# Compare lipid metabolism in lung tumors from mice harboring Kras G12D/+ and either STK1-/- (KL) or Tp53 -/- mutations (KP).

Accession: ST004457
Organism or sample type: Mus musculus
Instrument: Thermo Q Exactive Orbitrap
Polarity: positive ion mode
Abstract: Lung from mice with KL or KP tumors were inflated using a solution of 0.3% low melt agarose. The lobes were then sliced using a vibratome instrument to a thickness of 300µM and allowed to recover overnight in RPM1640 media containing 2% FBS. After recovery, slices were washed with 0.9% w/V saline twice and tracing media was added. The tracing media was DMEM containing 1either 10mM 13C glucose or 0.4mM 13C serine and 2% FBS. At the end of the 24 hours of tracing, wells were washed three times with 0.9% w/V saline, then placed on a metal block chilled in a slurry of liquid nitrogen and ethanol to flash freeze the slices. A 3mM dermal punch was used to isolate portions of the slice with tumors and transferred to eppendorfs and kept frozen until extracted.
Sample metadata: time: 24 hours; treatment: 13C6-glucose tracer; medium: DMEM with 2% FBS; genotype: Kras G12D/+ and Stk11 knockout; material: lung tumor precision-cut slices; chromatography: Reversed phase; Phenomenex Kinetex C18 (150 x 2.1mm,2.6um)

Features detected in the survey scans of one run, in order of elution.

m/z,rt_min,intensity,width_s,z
818.664,14.26,1.3e6,10,1
812.673,14.26,9.1e5,5,-
553.519,14.27,2.2e6,6,-
1296.251,14.27,2.0e6,4,1
612.608,14.27,1.8e6,5,1
634.631,14.27,1.7e6,6,-
707.677,14.27,1.5e6,7,1
902.760,14.27,9.8e5,14,-
636.639,14.27,9.4e5,5,-
660.669,14.27,7.1e5,6,1
1318.233,14.28,2.9e6,4,1
686.585,14.28,1.7e6,6,1
928.744,14.28,1.0e6,17,-
1531.394,14.28,8.5e5,6,1
783.749,14.28,8.3e5,21,-
941.742,14.29,1.8e6,19,-
776.725,14.29,1.5e6,23,-
934.790,14.29,1.1e6,19,-
902.701,14.29,1.0e6,7,1
874.653,14.29,7.8e5,74,-
908.806,14.31,6.2e6,23,1
883.772,14.31,3.4e6,22,-
779.735,14.31,1.8e6,21,-
885.775,14.31,1.4e6,19,1
1049.898,14.31,1.4e6,20,-
933.788,14.31,1.2e6,18,-
814.713,14.31,1.1e6,6,-
820.736,14.31,9.3e5,3,-
787.762,14.31,7.7e5,16,1
942.746,14.31,7.2e5,20,-
960.838,14.32,1.1e6,25,-
847.690,14.32,7.7e5,15,1
824.747,14.32,7.2e5,6,-
881.826,14.33,3.0e6,36,-
793.702,14.33,2.3e6,14,1
622.537,14.33,1.4e6,6,1
803.636,14.33,1.0e6,8,-
740.619,14.33,1.0e6,9,1
597.545,14.33,9.0e5,6,-
617.582,14.34,7.7e6,6,1
775.722,14.34,2.0e6,21,-
845.663,14.34,1.1e6,12,-
864.647,14.34,8.1e5,14,-
858.768,14.34,7.8e5,10,-
619.527,14.35,2.4e6,6,1
777.729,14.35,2.1e6,21,1
790.692,14.35,1.1e6,17,1
1030.805,14.35,7.9e5,12,-
785.755,14.35,7.3e5,19,1
771.708,14.36,4.0e6,21,-
943.749,14.36,3.1e6,21,1
884.773,14.36,3.0e6,21,-
853.751,14.36,2.7e6,10,1
851.744,14.36,2.7e6,10,-
852.684,14.36,2.5e6,8,1
802.632,14.36,2.0e6,9,-
807.718,14.36,1.2e6,21,1
859.772,14.36,9.5e5,8,-
594.585,14.36,8.3e5,5,-
862.781,14.36,7.2e5,10,-
592.578,14.36,6.9e5,5,-
847.731,14.36,2.5e6,10,1
774.657,14.36,1.4e6,19,-
780.739,14.36,9.3e5,20,-
828.648,14.37,2.6e6,7,-
1029.867,14.37,1.5e6,32,-
781.742,14.37,1.2e6,21,1
857.765,14.37,9.1e5,12,-
848.673,14.38,2.6e6,10,1
852.747,14.38,1.8e6,10,-
606.618,14.38,1.4e6,6,-
758.383,14.38,1.2e6,6,1
540.534,14.38,1.1e6,6,1
846.667,14.38,9.0e5,9,-
1022.817,14.38,7.8e5,20,-
593.490,14.38,7.4e5,5,-
565.567,14.39,7.2e5,9,1
829.651,14.40,1.3e6,7,-
781.762,14.40,1.1e6,39,-
1050.901,14.40,9.3e5,23,-
549.564,14.40,7.4e5,5,-
581.550,14.41,7.2e6,6,-
962.901,14.41,1.2e6,30,-
653.645,14.41,9.9e5,7,-
1320.239,14.41,8.3e5,5,-
635.635,14.41,8.0e5,5,-
913.762,14.41,6.9e5,15,-
693.613,14.42,1.9e6,13,1
1028.864,14.42,1.9e6,32,-
824.672,14.42,1.0e6,10,-
647.580,14.43,7.5e6,6,-
844.679,14.43,6.5e6,16,1
975.811,14.43,5.3e6,30,1
876.647,14.43,3.5e6,6,1
613.555,14.43,2.0e6,5,1
654.649,14.43,1.2e6,6,-
652.536,14.43,1.2e6,6,-
660.593,14.43,7.3e5,13,-
596.561,14.43,5.6e6,6,1
973.805,14.43,3.6e6,31,-
